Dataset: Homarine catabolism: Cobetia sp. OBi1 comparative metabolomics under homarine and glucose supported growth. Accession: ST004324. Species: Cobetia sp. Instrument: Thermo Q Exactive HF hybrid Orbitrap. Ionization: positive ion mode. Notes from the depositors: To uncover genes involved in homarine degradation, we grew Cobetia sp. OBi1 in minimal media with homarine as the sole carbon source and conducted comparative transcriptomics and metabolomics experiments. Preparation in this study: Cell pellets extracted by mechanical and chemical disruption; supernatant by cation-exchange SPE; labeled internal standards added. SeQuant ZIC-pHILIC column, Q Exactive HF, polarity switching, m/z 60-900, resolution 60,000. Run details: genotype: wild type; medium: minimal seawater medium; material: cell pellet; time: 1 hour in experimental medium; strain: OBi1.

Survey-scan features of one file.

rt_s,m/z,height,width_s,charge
4,158.027,2.4e6,4,1
4,95.050,8.0e5,4,-
4,105.045,2.9e5,5,-
4,91.055,2.6e5,5,-
4,97.029,1.6e5,6,-
4,71.050,9.4e4,7,-
5,118.065,2.8e6,3,-
5,231.116,2.0e6,3,1
5,228.069,2.0e6,4,-
5,61.040,1.3e6,3,-
5,124.087,8.1e5,3,-
5,212.074,5.4e5,4,-
5,93.022,5.0e5,9,-
5,102.092,4.8e5,5,-
5,89.035,4.3e5,4,-
5,210.058,3.6e5,5,-
5,149.023,2.8e5,5,-
5,99.056,1.8e5,4,-
5,95.019,1.7e5,9,-
5,110.072,1.3e5,4,-
5,124.039,1.2e5,7,-
5,84.045,1.1e5,5,-
5,84.056,1.0e5,4,-
5,177.055,9.8e4,5,-
5,122.060,9.4e4,5,-
6,113.108,9.0e7,3,1
6,74.097,8.0e7,3,1
6,111.092,7.9e7,3,1
6,72.081,4.0e7,3,1
6,115.123,3.6e7,3,-
6,139.123,3.5e7,3,1
6,157.134,2.0e7,3,-
6,96.081,1.8e7,3,-
6,88.076,1.6e7,3,1
6,114.092,1.2e7,3,1
6,184.181,8.2e6,3,-
6,112.076,8.0e6,3,-
6,132.102,8.0e6,3,1
6,116.107,6.5e6,3,-
6,98.097,6.3e6,3,-
6,141.139,4.9e6,3,-
6,159.149,4.5e6,3,-
6,100.113,4.2e6,3,-
6,130.086,3.8e6,3,-
6,158.165,3.6e6,3,-
6,70.066,3.0e6,3,1
6,102.128,2.3e6,3,-
6,140.107,2.2e6,3,-
6,87.092,2.2e6,7,1
6,156.150,1.7e6,3,-
6,97.077,1.6e6,3,-
6,167.154,1.5e6,3,-
6,131.118,1.4e6,15,1
6,60.045,1.3e6,4,1
6,158.118,9.7e5,3,-
6,86.061,7.4e5,4,-
6,125.108,6.6e5,4,-
6,144.138,6.1e5,3,-
6,174.113,5.2e5,3,-
6,142.123,3.9e5,3,-
6,154.134,3.9e5,3,-
6,155.118,3.8e5,3,-
6,90.092,3.4e5,4,-
6,86.097,3.1e5,3,-
6,172.097,3.1e5,3,-
6,126.128,2.9e5,3,-
6,129.102,2.2e5,4,-
6,84.081,2.0e5,4,-
6,109.076,2.0e5,3,-
6,122.097,1.9e5,19,-
6,127.123,1.9e5,3,-
6,128.143,1.7e5,4,-
6,73.078,1.4e5,5,-
6,143.118,1.3e5,4,-
6,127.087,9.1e4,5,-
7,94.066,6.4e5,12,-
7,89.108,3.6e5,76,-
7,99.092,3.4e5,5,-
7,164.067,2.8e5,4,-
7,80.050,2.8e5,17,-
7,128.954,2.6e5,4,-
7,117.114,1.2e5,3,-
7,117.139,1.2e5,6,-
7,369.135,1.1e5,17,-
7,180.109,1.1e5,3,-
7,107.967,1.1e5,3,-
7,151.012,1.0e5,13,-
7,397.166,9.9e4,3,-
7,145.097,9.8e4,4,-
8,149.014,2.4e5,12,-
8,164.921,1.7e5,3,-
8,324.077,1.6e5,16,-
8,142.939,1.0e5,5,-
8,166.015,1.0e5,4,-
9,85.077,5.5e5,9,1
10,284.197,2.9e5,15,1
10,269.035,2.7e5,31,-
10,194.085,2.3e5,16,-
10,339.265,1.6e5,13,1
11,296.046,3.3e6,34,1
11,341.104,8.7e5,24,1
11,309.041,4.0e5,91,-
12,259.148,3.9e5,7,1
13,214.090,5.0e6,11,1
13,118.065,1.3e6,12,1
13,231.116,7.5e5,13,1
13,100.076,3.5e5,469,-
18,354.099,1.7e5,88,1
19,171.149,1.3e5,552,-
54,268.015,1.6e5,464,-
58,118.065,4.8e5,21,-
59,112.062,8.9e4,13,-
64,292.015,1.1e5,439,-
75,250.988,1.0e6,535,-
80,118.065,2.8e5,5,-
82,752.545,2.7e5,7,1
82,738.529,2.0e5,6,1
82,764.544,1.9e5,6,1
82,778.560,1.3e5,6,1
82,792.576,1.2e5,7,1
85,265.004,1.8e5,93,1
85,144.077,9.3e4,367,-
86,716.523,1.5e5,7,1
86,690.508,1.5e5,8,1
86,730.539,1.3e5,8,1
88,436.343,2.1e5,7,1
88,391.285,1.2e5,8,1
93,473.265,1.6e5,12,1
94,415.212,2.0e5,12,1
95,460.270,4.3e5,12,1
95,432.239,4.1e5,12,1
105,322.186,4.5e5,7,1
105,294.155,1.8e5,6,1
105,163.133,1.3e5,10,1
109,244.191,2.4e5,8,1
109,226.180,2.0e5,7,1
109,289.249,1.6e5,7,1
114,388.254,1.2e5,9,1
115,302.196,1.5e5,8,1
117,344.228,2.0e5,7,1
118,118.065,3.3e5,43,-
120,300.202,1.5e5,8,1
124,239.149,1.9e5,7,1
124,256.176,1.3e5,7,-
131,195.123,7.2e5,7,1
131,114.092,5.4e5,10,1
131,212.149,1.4e5,7,1
133,138.091,1.1e5,114,-
135,202.180,3.4e5,5,1
135,239.139,3.1e5,7,1
136,168.123,4.4e5,4,-
136,140.034,1.4e5,4,-
136,287.136,1.1e5,4,-
136,174.055,1.1e5,4,-
136,196.155,1.1e5,3,-
136,283.123,9.7e4,4,-
136,134.081,9.2e4,5,-
137,151.097,5.7e5,4,-
137,170.118,2.1e5,4,-
137,124.087,2.0e5,6,1
137,314.185,1.9e5,4,-
137,359.243,1.8e5,4,-
137,625.314,1.6e5,24,1
137,188.128,1.5e5,4,-
137,233.186,1.4e5,3,-
137,135.097,1.3e5,5,-
137,71.061,1.2e5,13,-
141,106.087,1.5e5,241,-
141,225.208,9.1e4,46,-
142,144.982,2.0e6,329,-
142,146.980,9.2e5,190,-
142,233.915,3.0e5,36,1
142,353.936,2.4e5,350,1
142,125.071,1.2e5,17,-
142,298.097,1.0e5,22,1
155,118.065,3.1e5,48,-
162,123.056,1.7e5,19,1
177,167.093,2.5e5,29,-
178,168.096,1.0e5,29,-
203,118.065,3.2e5,42,-
206,171.084,1.8e6,24,1
206,153.074,9.5e5,22,1
210,124.040,2.1e5,40,1
215,170.081,5.6e5,14,-
215,141.066,1.1e5,19,-
219,118.065,2.9e5,16,-
220,252.109,1.4e6,30,1
220,136.062,5.8e5,31,1
224,150.113,2.2e5,17,1
226,298.090,1.1e5,31,1
227,276.108,1.5e6,30,1
227,321.166,1.1e6,29,1
227,138.055,2.0e5,34,-
227,334.161,1.5e5,29,1
227,186.076,1.1e5,29,-
228,154.098,5.0e5,26,-
233,181.127,2.1e5,8,1
234,230.248,1.2e5,18,1
237,191.049,4.4e5,46,1
253,118.065,3.7e5,76,-
253,112.062,1.2e5,17,-
257,87.092,2.3e5,49,-
269,383.153,1.4e5,40,-
272,563.143,1.2e5,36,-
274,268.104,2.8e7,32,1
274,273.089,9.9e6,32,1
274,479.192,1.7e5,28,-
275,272.092,2.9e5,34,-
276,60.064,1.3e5,53,-
277,92.037,4.4e5,548,-
277,275.094,1.1e5,31,-
277,142.050,9.4e4,36,-
278,84.064,3.7e5,459,-
278,141.113,9.9e4,21,1
279,64.016,1.9e5,53,-
280,269.102,2.8e5,16,-
281,141.047,1.6e6,36,-
282,130.159,1.5e5,369,-
282,162.076,9.6e4,54,-
287,96.045,3.9e5,21,1
287,87.092,2.6e5,152,-
288,136.062,2.8e7,25,1
288,137.059,5.0e5,25,-
288,119.035,1.6e5,31,-
288,220.118,1.6e5,66,1
289,160.062,9.6e4,31,-
293,274.274,1.2e5,456,-
294,166.086,4.6e6,28,1
294,257.113,2.1e5,29,-
294,386.043,1.6e5,28,-
294,431.101,1.5e5,24,1
294,144.081,1.2e5,28,1
296,120.081,2.8e6,29,1
297,103.055,2.5e5,27,-
302,174.137,1.5e5,28,1
313,143.083,1.7e5,5,-
319,98.072,1.1e5,7,-
334,143.083,2.0e6,13,-
334,98.091,3.3e5,12,1
334,96.045,1.5e5,31,-
338,141.074,9.9e7,27,-
338,199.127,2.7e6,25,-
338,97.084,1.2e6,26,1
338,200.134,7.8e5,25,-
338,143.078,4.9e5,26,-
338,140.068,3.7e5,27,-
338,119.061,2.3e5,27,-
338,163.056,2.0e5,27,-
339,142.080,3.1e7,25,1
339,98.091,3.7e5,8,-
351,90.092,2.0e5,20,-
353,98.072,1.2e5,6,-
357,110.035,9.3e4,41,-
362,161.092,3.0e5,53,1
385,137.046,1.2e7,26,-
385,182.104,1.1e6,26,1
385,159.028,7.3e5,27,1
385,138.043,1.6e5,26,-
387,118.123,1.1e5,25,1
388,138.049,6.3e5,27,1
388,240.109,1.3e5,28,1
389,148.097,1.3e5,28,1
391,111.092,3.7e5,6,-
405,455.189,1.4e5,17,1
407,228.098,4.4e5,21,1
407,225.207,8.9e4,100,-
410,111.092,3.9e5,28,-
414,344.139,1.5e5,13,1
416,153.077,1.0e6,14,-
417,136.051,2.3e5,27,-
417,118.052,1.6e5,6,-
418,150.058,1.0e6,27,1
418,133.032,2.4e5,28,-
424,117.049,1.1e7,17,1
424,112.051,3.5e6,38,1
424,233.090,7.4e5,15,1
424,228.092,4.5e5,14,-
424,116.052,2.6e5,16,-
425,139.030,2.3e5,17,1
427,132.102,9.8e5,52,1
427,86.097,2.7e5,45,1
429,89.108,1.7e5,103,-
430,133.099,5.8e5,22,1
430,111.092,4.5e5,15,-
430,259.104,4.0e5,17,1
430,118.065,3.3e5,128,-
430,234.077,2.7e5,121,-
430,281.086,1.1e5,13,1
430,110.035,9.1e4,17,-
431,87.094,2.1e5,17,-
435,194.118,9.8e4,178,-
436,104.071,1.7e6,152,1
436,62.061,4.6e5,42,-
437,367.094,2.8e5,157,-
437,64.016,2.3e5,37,-
437,60.064,2.0e5,37,-
437,115.948,1.1e5,18,-
438,180.008,9.8e5,18,-
438,258.181,4.2e5,48,1
438,105.043,1.1e5,39,-
439,181.011,5.6e7,18,1
439,118.065,3.1e5,15,-
439,119.992,1.7e5,17,-
439,100.937,9.9e4,18,-
440,171.113,8.4e5,187,-
441,190.107,2.8e5,75,-
443,130.159,2.3e5,98,1
444,131.118,1.4e5,78,-
445,205.097,3.1e5,22,1
445,188.071,2.3e5,21,1
447,124.100,3.6e7,18,-
447,123.097,9.2e5,18,-
447,123.103,2.9e5,19,-
447,182.153,2.2e5,18,-
447,126.104,1.6e5,17,-
450,60.045,9.4e4,44,-
457,152.057,7.9e5,18,1
457,268.104,2.8e5,19,1
461,137.046,1.1e6,20,1
461,269.088,3.0e5,19,1
467,139.143,2.6e5,23,1
485,159.076,1.3e6,16,1
485,141.066,9.5e5,16,1
485,182.165,9.2e4,212,-
488,111.056,2.2e5,18,-
494,112.051,9.2e6,17,1
494,244.093,5.4e6,15,1
494,487.179,1.5e6,13,1
494,266.075,5.7e5,18,1
494,204.087,9.7e4,43,-
495,157.097,1.2e6,15,1
500,118.086,7.1e6,45,1
501,72.081,1.1e6,32,-
501,398.140,3.1e5,11,1
501,127.073,1.2e5,167,-
501,395.142,1.0e5,11,1
506,126.137,6.2e5,26,1
506,177.036,4.8e5,15,1
506,174.039,1.6e5,15,-
507,80.132,1.4e5,28,-
507,61.040,9.4e4,79,-
509,152.057,3.4e6,17,1
509,138.028,1.1e5,16,-
509,156.051,1.0e5,18,-
510,155.054,1.0e7,17,1
510,122.081,1.2e6,17,1
510,200.112,3.6e5,15,1
510,197.115,1.2e5,15,-
510,156.038,1.1e5,18,-
511,111.092,2.8e5,10,-
511,276.196,1.5e5,198,1
513,166.072,1.0e6,15,1
513,144.077,1.3e5,104,-
513,338.342,9.1e4,105,-
522,84.081,4.0e5,15,1
523,130.086,3.2e6,14,1
523,212.095,2.9e6,83,1
533,81.045,3.3e5,16,-
534,127.050,5.0e6,15,1
534,117.074,9.1e4,5,-
535,122.071,3.4e5,14,1
535,167.154,9.3e4,96,-
542,70.066,5.2e5,22,1
543,116.071,5.0e6,15,1
544,123.115,2.7e6,13,1
544,106.087,8.8e5,16,1
544,122.108,6.2e5,14,-
544,121.102,1.5e5,14,-
544,476.188,1.1e5,14,1
545,77.110,1.5e5,13,-
548,284.099,2.9e6,14,-
548,643.324,3.6e5,22,-
548,153.060,1.4e5,14,-
548,218.102,1.1e5,10,-
549,322.166,1.3e5,14,2
550,289.084,9.5e5,14,1
550,62.061,1.5e5,21,-
551,152.057,2.7e6,15,-
551,157.042,8.5e5,15,-
551,182.081,4.8e5,18,1
551,285.103,3.3e5,14,1
551,644.327,1.2e5,18,-
552,136.076,1.2e5,21,-
554,206.102,9.5e4,9,-
555,391.053,1.3e5,21,-
555,720.056,1.1e5,10,-
556,60.064,3.2e5,25,-
556,444.057,1.5e5,22,-
557,607.060,1.4e5,10,-
557,445.056,1.2e5,5,-
558,64.016,2.0e5,41,-
558,418.553,9.9e4,5,-
559,101.071,4.2e5,6,-
559,287.044,1.5e5,16,-
563,142.991,9.2e5,5,-
565,98.080,1.2e6,23,-
565,146.089,4.8e5,19,-
565,448.051,1.8e5,23,-
566,101.071,8.9e5,17,-
567,201.135,3.1e6,16,-
